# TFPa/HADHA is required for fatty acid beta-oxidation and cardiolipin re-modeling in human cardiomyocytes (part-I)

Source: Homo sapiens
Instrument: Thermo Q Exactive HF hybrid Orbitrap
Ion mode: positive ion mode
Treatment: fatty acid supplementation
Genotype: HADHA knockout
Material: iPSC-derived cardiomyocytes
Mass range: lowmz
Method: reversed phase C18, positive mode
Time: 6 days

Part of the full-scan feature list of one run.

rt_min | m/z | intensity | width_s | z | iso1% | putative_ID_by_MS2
9.86 | 927.7409 | 4.8e6 | 6 | 1 | 68 |
9.88 | 948.8010 | 7.0e6 | 7 | - | - |
9.88 | 924.7925 | 6.3e6 | 5 | - | - |
9.91 | 149.0233 | 3.3e7 | 16 | - | - | C8H5O3+
9.91 | 820.7389 | 2.2e7 | 6 | 1 | 57 | TG 48:2, C51H94O6 [M+NH4]+
9.94 | 846.7546 | 4.1e7 | 7 | 1 | 60 | TG 50:3, C53H96O6 [M+NH4]+
9.94 | 851.7097 | 8.1e6 | 5 | 1 | 56 | C53H96O6 [M+Na]+
9.94 | 825.6942 | 4.5e6 | 5 | - | - |
9.94 | 916.8326 | 3.2e6 | 6 | 1 | 67 |
9.99 | 872.7701 | 8.4e7 | 4 | 1 | 62 |
9.99 | 877.7251 | 1.1e7 | 5 | 1 | 61 |
9.99 | 942.8483 | 5.0e6 | 4 | 1 | 66 |
10.01 | 898.7856 | 5.5e7 | 5 | 1 | 61 | TG 54:5, C57H100O6 [M+NH4]+
10.01 | 968.8640 | 2.8e6 | 6 | 1 | 76 |
10.04 | 903.7408 | 8.5e6 | 8 | 1 | 69 | C57H100O6 [M+Na]+
10.08 | 974.8171 | 3.0e6 | 5 | 1 | 66 | TG 60:9, C63H104O6 [M+NH4]+
10.17 | 301.1409 | 5.3e6 | 10 | - | - |
10.21 | 149.0233 | 3.7e7 | 11 | - | - | C8H5O3+
10.21 | 878.7288 | 3.4e6 | 5 | - | - |
10.22 | 872.7700 | 3.9e7 | 5 | 1 | 60 |
10.22 | 950.8166 | 1.7e7 | 8 | 1 | 70 | TG 58:7, C61H104O6 [M+NH4]+
10.22 | 904.7441 | 6.2e6 | 6 | - | - |
10.24 | 898.7857 | 7.4e7 | 5 | 1 | 62 |
10.24 | 924.8011 | 5.4e7 | 7 | 1 | 67 | TG 56:6, C59H102O6 [M+NH4]+
10.24 | 929.7565 | 6.4e6 | 11 | 1 | 71 | C59H102O6 [M+Na]+
10.24 | 968.8639 | 3.9e6 | 5 | 1 | 62 |
10.24 | 994.8792 | 2.8e6 | 8 | - | - |
10.28 | 796.7388 | 1.9e7 | 4 | 1 | 56 | TG 46:0, C49H94O6 [M+NH4]+
10.30 | 827.7098 | 5.3e6 | 4 | 1 | 59 | C51H96O6 [M+Na]+
10.32 | 822.7545 | 7.6e7 | 5 | 1 | 57 | TG 48:1, C51H96O6 [M+NH4]+
10.32 | 853.7250 | 1.3e7 | 4 | 1 | 55 |
10.32 | 892.8326 | 5.9e6 | 5 | 1 | 58 |
10.33 | 932.8629 | 5.1e6 | 4 | 1 | 74 |
10.34 | 918.8478 | 1.6e7 | 5 | 1 | 65 |
10.35 | 848.7703 | 2.7e8 | 4 | 1 | 60 | TG 50:2, C53H98O6 [M+NH4]+
10.35 | 212.1886 | 2.9e6 | 4 | 2 | 17 |
10.36 | 874.7857 | 3.3e8 | 5 | 1 | 61 |
10.36 | 944.8635 | 1.7e7 | 6 | 1 | 67 |
10.36 | 879.7404 | 1.3e7 | 6 | 1 | 59 |
10.36 | 958.8786 | 5.6e6 | 6 | 1 | 59 |
10.36 | 218.6923 | 3.5e6 | 5 | 2 | 20 |
10.38 | 141.0004 | 3.4e6 | 168 | - | - |
10.41 | 900.8010 | 2.1e8 | 5 | 1 | 63 |
10.41 | 149.0233 | 3.5e7 | 3 | - | - | C8H5O3+
10.41 | 970.8788 | 1.0e7 | 5 | 1 | 74 | C62H116NO6+
10.41 | 976.8326 | 5.0e6 | 3 | 1 | 71 |
10.41 | 984.8945 | 4.2e6 | 3 | 1 | 67 |
10.42 | 905.7564 | 1.1e7 | 8 | 1 | 60 |
10.44 | 149.0233 | 3.5e7 | 6 | - | - | C8H5O3+
10.49 | 163.1328 | 3.4e6 | 26 | - | - |
10.53 | 149.0233 | 3.0e7 | 3 | - | - | C8H5O3+
10.54 | 926.8170 | 4.6e7 | 8 | 1 | 68 | TG 56:5, C59H104O6 [M+NH4]+
10.54 | 931.7722 | 8.4e6 | 8 | 1 | 62 | C59H104O6 [M+Na]+
10.56 | 952.8324 | 2.1e7 | 5 | 1 | 74 | TG 58:6, C61H106O6 [M+NH4]+
10.56 | 957.7877 | 3.6e6 | 8 | 1 | 65 | C61H106NaO6+
10.56 | 996.8950 | 2.9e6 | 8 | - | - |
10.57 | 149.0233 | 3.5e7 | 5 | - | - | C8H5O3+
10.62 | 301.1409 | 4.5e6 | 13 | 1 | 18 |
10.64 | 978.8480 | 4.1e6 | 9 | 1 | 70 | TG 60:7, C63H108O6 [M+NH4]+
10.65 | 131.1623 | 3.4e6 | 33 | - | - |
10.68 | 926.8169 | 4.7e7 | 4 | 1 | 66 | TG 56:5, C59H104O6 [M+NH4]+
10.68 | 855.7407 | 9.7e6 | 6 | - | - |
10.68 | 894.8480 | 8.3e6 | 5 | 1 | 68 |
10.68 | 829.7255 | 3.2e6 | 3 | 1 | 62 |
10.71 | 850.7858 | 4.7e8 | 5 | 1 | 60 |
10.71 | 824.7701 | 1.3e8 | 5 | 1 | 56 |
10.71 | 920.8634 | 2.6e7 | 5 | 1 | 64 |
10.71 | 934.8784 | 7.0e6 | 5 | 1 | 60 |
10.71 | 856.7420 | 5.4e6 | 6 | - | - |
10.71 | 212.6925 | 4.9e6 | 5 | 2 | 17 |
10.71 | 551.5027 | 4.9e6 | 4 | 1 | 33 |
10.71 | 577.5179 | 4.8e6 | 4 | 1 | 42 |
10.71 | 880.8137 | 3.6e6 | 5 | - | - |
10.71 | 212.6990 | 3.0e6 | 5 | 2 | 20 |
10.71 | 212.9432 | 2.9e6 | 4 | - | - |
10.73 | 876.8013 | 4.0e8 | 5 | 1 | 62 | TG 52:2, C55H102O6 [M+NH4]+
10.73 | 946.8789 | 2.0e7 | 5 | 1 | 69 |
10.73 | 881.7561 | 1.0e7 | 8 | 1 | 60 |
10.73 | 960.8939 | 4.7e6 | 6 | 1 | 79 |
10.73 | 219.1962 | 4.1e6 | 5 | 2 | 19 |
10.76 | 902.8166 | 1.6e8 | 5 | 1 | 65 | TG 54:3, C57H104O6 [M+NH4]+
10.76 | 972.8949 | 8.1e6 | 6 | 1 | 69 |
10.77 | 910.8227 | 3.0e6 | 5 | 1 | 60 |
10.79 | 884.8060 | 2.8e6 | 6 | 1 | 74 |
10.81 | 149.0233 | 3.3e7 | 5 | - | - | C8H5O3+
10.81 | 907.7718 | 8.5e6 | 7 | 1 | 66 | C57H104O6 [M+Na]+
10.81 | 163.1328 | 3.5e6 | 12 | - | - |
10.81 | 858.7908 | 3.0e6 | 4 | 1 | 60 | C55H100O5 [M+NH4]+
10.85 | 930.8392 | 8.3e6 | 10 | 1 | 26 |
10.85 | 933.7879 | 5.9e6 | 6 | - | - | C59H106NaO6+
10.86 | 131.1623 | 3.3e6 | 7 | 1 | 6 |
10.87 | 928.8323 | 3.5e7 | 10 | 1 | 67 | TG 56:4, C59H106O6 [M+NH4]+
10.87 | 934.7909 | 3.6e6 | 7 | 1 | 38 |
10.89 | 959.8035 | 3.0e6 | 9 | 1 | 60 | C61H108NaO6+
10.90 | 954.8481 | 1.7e7 | 7 | 1 | 72 | TG 58:5, C61H108O6 [M+NH4]+
10.90 | 869.8327 | 9.2e6 | 4 | 1 | 61 |
10.90 | 808.7752 | 3.4e6 | 5 | 1 | 55 | TG O-48:1, C51H98O5 [M+NH4]+
10.91 | 834.7910 | 1.0e7 | 5 | 1 | 60 | C53H100O5 [M+NH4]+
10.91 | 860.8065 | 5.9e6 | 5 | 1 | 64 | C55H102O5 [M+NH4]+
10.93 | 980.8635 | 3.2e6 | 11 | - | - | TG 60:6, C63H110O6 [M+NH4]+
